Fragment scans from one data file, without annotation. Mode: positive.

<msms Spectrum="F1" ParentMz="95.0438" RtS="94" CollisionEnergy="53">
<mz>74.0321 63.0224 62.0238 72.0277 83.0377 51.0162 54.0172 84.0111 60.0216 71.0289 83.0144 75.0323 82.0136 60.9954</mz>
<rel_int>100 84 29 20 12 12 9 8 7 7 6 4 4 4</rel_int>
</msms>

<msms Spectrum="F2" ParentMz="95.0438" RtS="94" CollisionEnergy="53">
<mz>74.0322 63.0224 62.0238 72.0277 51.0162 83.0378 84.0112 54.0173 83.0144 71.0290 60.0216 82.0136 75.0323 60.9954</mz>
<rel_int>100 86 30 17 12 10 9 9 7 6 5 5 5 4</rel_int>
</msms>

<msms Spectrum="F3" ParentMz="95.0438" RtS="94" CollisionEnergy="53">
<mz>74.0321 63.0224 62.0238 72.0277 51.0162 83.0377 54.0172 84.0111 83.0144 71.0289 60.0216 75.0323 82.0136 60.9954</mz>
<rel_int>100 84 30 17 12 11 9 9 7 6 6 4 4 4</rel_int>
</msms>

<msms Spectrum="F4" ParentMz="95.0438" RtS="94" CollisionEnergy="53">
<mz>74.0322 63.0224 72.0277 62.0238 83.0377 51.0162 71.0290 84.0112 54.0172 83.0144 60.0216 82.0136 75.0323 60.9954</mz>
<rel_int>100 91 32 31 16 12 11 9 8 7 7 5 5 4</rel_int>
</msms>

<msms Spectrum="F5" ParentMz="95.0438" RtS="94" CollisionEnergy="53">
<mz>74.0322 63.0224 62.0238 72.0277 83.0377 51.0162 54.0172 84.0111 71.0290 60.0216 83.0144 75.0323 82.0136 60.9954</mz>
<rel_int>100 86 29 21 13 12 9 8 7 7 6 4 4 4</rel_int>
</msms>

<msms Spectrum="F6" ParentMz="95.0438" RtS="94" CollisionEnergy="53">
<mz>74.0322 63.0225 72.0277 62.0238 83.0376 71.0290 51.0162 84.0112 60.0216 54.0172 83.0145 60.9954 82.0137 75.0324</mz>
<rel_int>100 91 50 34 31 17 14 9 8 8 7 5 5 4</rel_int>
</msms>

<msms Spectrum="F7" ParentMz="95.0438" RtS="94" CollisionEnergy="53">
<mz>74.0321 63.0224 62.0238 72.0277 83.0377 51.0162 54.0172 84.0111 71.0290 60.0216 83.0144 75.0323 82.0136 60.9954</mz>
<rel_int>100 88 30 25 14 13 9 9 8 7 7 5 4 4</rel_int>
</msms>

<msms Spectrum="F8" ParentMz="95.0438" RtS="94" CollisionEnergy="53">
<mz>74.0322 63.0225 62.0238 72.0278 83.0377 51.0163 71.0290 84.0112 54.0173 60.0216 83.0144 75.0323 82.0137 60.9954</mz>
<rel_int>100 90 32 28 16 13 10 9 8 7 7 5 4 4</rel_int>
</msms>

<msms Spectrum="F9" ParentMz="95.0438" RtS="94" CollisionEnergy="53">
<mz>74.0322 63.0225 62.0238 72.0278 83.0377 51.0163 71.0290 54.0173 84.0112 60.0216 83.0145 75.0323 82.0137 60.9954</mz>
<rel_int>100 84 30 28 17 13 10 8 8 7 6 5 4 4</rel_int>
</msms>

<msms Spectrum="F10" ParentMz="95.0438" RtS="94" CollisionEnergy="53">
<mz>74.0321 63.0224 62.0238 72.0277 51.0162 54.0172 84.0111 83.0144 83.0377 82.0136 71.0289 75.0322 60.0216 60.9954</mz>
<rel_int>100 85 30 14 12 10 10 8 8 5 5 5 5 4</rel_int>
</msms>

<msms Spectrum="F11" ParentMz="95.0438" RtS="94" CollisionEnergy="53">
<mz>74.0322 63.0225 72.0278 62.0238 83.0377 51.0162 71.0290 60.0216 84.0112 54.0172 83.0144 75.0323 82.0137 60.9954</mz>
<rel_int>100 86 31 31 20 13 10 9 8 8 6 4 4 4</rel_int>
</msms>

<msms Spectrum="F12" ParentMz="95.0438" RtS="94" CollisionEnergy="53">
<mz>74.0322 63.0225 62.0238 72.0278 83.0377 51.0163 71.0290 84.0112 54.0173 60.0216 83.0144 75.0323 82.0137 60.9954</mz>
<rel_int>100 88 31 28 15 12 10 8 8 7 6 4 4 4</rel_int>
</msms>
